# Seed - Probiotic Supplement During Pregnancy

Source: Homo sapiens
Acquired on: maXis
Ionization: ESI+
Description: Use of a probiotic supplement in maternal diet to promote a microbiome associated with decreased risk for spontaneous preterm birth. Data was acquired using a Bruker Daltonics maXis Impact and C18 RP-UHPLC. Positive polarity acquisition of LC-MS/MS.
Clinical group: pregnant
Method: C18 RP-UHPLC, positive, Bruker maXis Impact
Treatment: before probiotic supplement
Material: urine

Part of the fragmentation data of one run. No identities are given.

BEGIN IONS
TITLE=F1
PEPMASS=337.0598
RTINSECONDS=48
115.0242 4
141.0181 7
143.0164 100
144.0197 13
145.0125 5
149.1063 7
159.0920 5
177.1017 15
191.1163 6
281.1548 5
END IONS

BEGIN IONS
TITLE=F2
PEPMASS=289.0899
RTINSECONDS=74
118.0664 9
125.0242 17
144.0798 9
146.0601 59
159.0925 16
188.0713 74
189.0746 11
231.0848 43
246.1585 16
289.0888 100
END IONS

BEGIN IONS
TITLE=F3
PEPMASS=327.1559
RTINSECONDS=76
85.0273 20
95.0483 12
130.0535 7
138.0547 100
144.1001 12
166.0495 81
167.0545 7
221.0138 4
327.1561 24
END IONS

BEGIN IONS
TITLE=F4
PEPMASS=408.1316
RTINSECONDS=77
97.0297 3
121.0650 4
127.0374 5
149.0600 100
150.0637 9
153.0572 5
185.0952 5
197.0650 18
229.1423 4
273.0649 11
END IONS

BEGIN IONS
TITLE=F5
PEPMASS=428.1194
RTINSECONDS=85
117.0341 6
127.0748 14
145.0290 34
149.0588 5
177.0551 100
178.0584 13
192.0628 7
214.0443 4
227.1246 36
256.1132 6
END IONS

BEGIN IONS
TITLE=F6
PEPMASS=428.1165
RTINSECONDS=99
137.0609 8
155.0680 7
206.0483 100
207.0491 11
223.0738 14
233.0852 11
250.1104 8
260.1047 14
261.1074 20
300.0965 16
END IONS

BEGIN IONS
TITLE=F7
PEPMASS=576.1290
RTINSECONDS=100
174.0228 36
192.0340 42
210.0438 37
218.0128 85
236.0231 100
254.0339 74
327.1016 41
397.0707 95
415.0807 79
416.0854 22
END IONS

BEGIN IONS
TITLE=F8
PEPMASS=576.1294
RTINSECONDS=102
174.0234 40
192.0331 52
210.0444 43
218.0133 86
236.0229 92
254.0337 100
309.0918 22
327.1028 51
397.0701 92
415.0805 86
END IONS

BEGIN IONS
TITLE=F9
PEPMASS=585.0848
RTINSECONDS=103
174.0233 12
202.0478 100
203.0506 18
218.0136 33
224.0308 54
236.0238 53
254.0339 46
272.0445 10
397.0690 17
415.0813 23
END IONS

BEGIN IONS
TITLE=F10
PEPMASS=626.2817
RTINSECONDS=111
144.0805 4
217.0974 14
232.9860 8
286.1377 4
383.1927 5
478.9926 4
541.0096 10
622.0330 5
623.0312 100
624.0347 27
END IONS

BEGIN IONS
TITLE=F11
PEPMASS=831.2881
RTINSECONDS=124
259.0761 37
277.0866 33
309.0829 14
344.1280 31
462.1747 7
479.1959 21
523.1872 20
567.1754 100
568.1796 34
569.1793 7
END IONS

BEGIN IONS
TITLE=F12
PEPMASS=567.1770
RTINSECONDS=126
130.0501 10
259.0748 100
260.0792 16
277.0861 77
278.0870 13
287.0999 18
303.0727 27
304.1269 19
344.1279 26
567.1733 11
END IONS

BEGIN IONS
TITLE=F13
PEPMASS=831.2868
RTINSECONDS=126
259.0757 46
277.0861 44
287.1013 11
309.0830 23
344.1295 31
345.1200 8
479.1999 24
523.1862 19
567.1759 100
568.1787 37
END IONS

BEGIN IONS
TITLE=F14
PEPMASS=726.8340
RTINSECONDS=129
173.0943 18
201.0878 16
240.0995 21
258.1111 36
327.1275 20
345.1414 40
383.1952 23
554.7679 41
555.2661 20
726.8335 100
END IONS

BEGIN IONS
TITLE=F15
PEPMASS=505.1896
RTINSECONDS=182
133.0858 1
177.0562 1
279.1321 2
389.1802 3
447.1845 28
448.1883 5
449.1913 1
505.1893 100
END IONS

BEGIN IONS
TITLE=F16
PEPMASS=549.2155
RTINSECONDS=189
371.1682 3
433.2039 2
491.2107 19
492.2130 4
493.2186 1
549.2153 100
END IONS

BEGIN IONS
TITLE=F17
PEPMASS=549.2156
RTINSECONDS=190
114.0638 1
133.0856 1
250.1079 1
309.1305 1
371.1736 4
433.2035 2
491.2109 23
492.2134 4
493.2215 1
549.2156 100
END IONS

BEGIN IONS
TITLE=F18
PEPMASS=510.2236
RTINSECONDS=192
149.0591 19
279.1033 6
291.1313 7
293.1482 7
297.1119 19
393.2082 12
451.2155 100
452.2203 16
453.2228 6
510.2249 75
END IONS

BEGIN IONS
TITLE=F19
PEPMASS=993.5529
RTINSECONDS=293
237.0724 10
255.2117 42
273.2222 100
274.2258 21
291.2323 39
292.2359 9
351.2649 13
431.2439 24
449.2542 10
527.2967 26
END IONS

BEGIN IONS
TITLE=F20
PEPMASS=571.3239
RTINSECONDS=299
255.2117 4
257.2260 8
271.2425 8
281.2270 26
282.2302 6
299.2376 100
300.2406 23
317.2480 23
318.2503 6
335.2594 4
END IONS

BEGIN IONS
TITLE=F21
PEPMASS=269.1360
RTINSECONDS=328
135.0437 7
139.0397 10
153.0543 19
154.0564 2
191.1041 2
209.1177 100
210.1208 15
223.1329 1
END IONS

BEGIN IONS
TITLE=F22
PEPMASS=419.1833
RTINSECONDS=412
146.9806 10
203.0458 5
221.0564 7
321.1429 9
419.1864 100
END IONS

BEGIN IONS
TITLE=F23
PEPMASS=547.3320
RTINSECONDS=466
263.0475 7
319.1087 51
320.1100 5
375.1721 100
376.1760 29
431.2353 46
432.2369 11
487.3006 16
509.2801 14
510.2822 7
END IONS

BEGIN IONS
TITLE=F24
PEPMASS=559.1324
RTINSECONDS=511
90.9763 3
559.1309 100
END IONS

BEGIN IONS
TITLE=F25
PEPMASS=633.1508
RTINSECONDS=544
223.0604 1
224.0642 1
301.0625 1
355.0692 1
356.0721 1
357.0664 2
373.0911 1
633.1488 100
END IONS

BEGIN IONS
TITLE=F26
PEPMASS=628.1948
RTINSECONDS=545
223.0636 68
225.0444 26
267.0033 27
285.0099 34
299.0625 37
355.0707 100
356.0722 45
357.0674 20
359.0313 41
371.1026 26
END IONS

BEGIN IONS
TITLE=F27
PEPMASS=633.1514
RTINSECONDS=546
283.2627 2
357.0696 3
358.0701 1
633.1501 100
END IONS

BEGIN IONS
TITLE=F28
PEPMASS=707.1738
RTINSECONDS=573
223.0653 2
284.8151 2
285.0116 2
356.0743 2
644.0106 9
645.0084 5
707.1688 100
END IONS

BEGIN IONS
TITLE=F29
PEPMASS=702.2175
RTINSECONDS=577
207.0338 16
223.0642 24
281.0524 21
285.0121 16
355.0698 54
356.0681 18
357.0718 24
359.0291 32
644.0075 100
645.0081 14
END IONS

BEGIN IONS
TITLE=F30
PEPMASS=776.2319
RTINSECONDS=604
223.0641 34
281.0512 21
299.0636 40
341.0179 19
355.0704 100
356.0706 34
357.0695 22
359.0289 32
371.1016 34
429.0903 22
END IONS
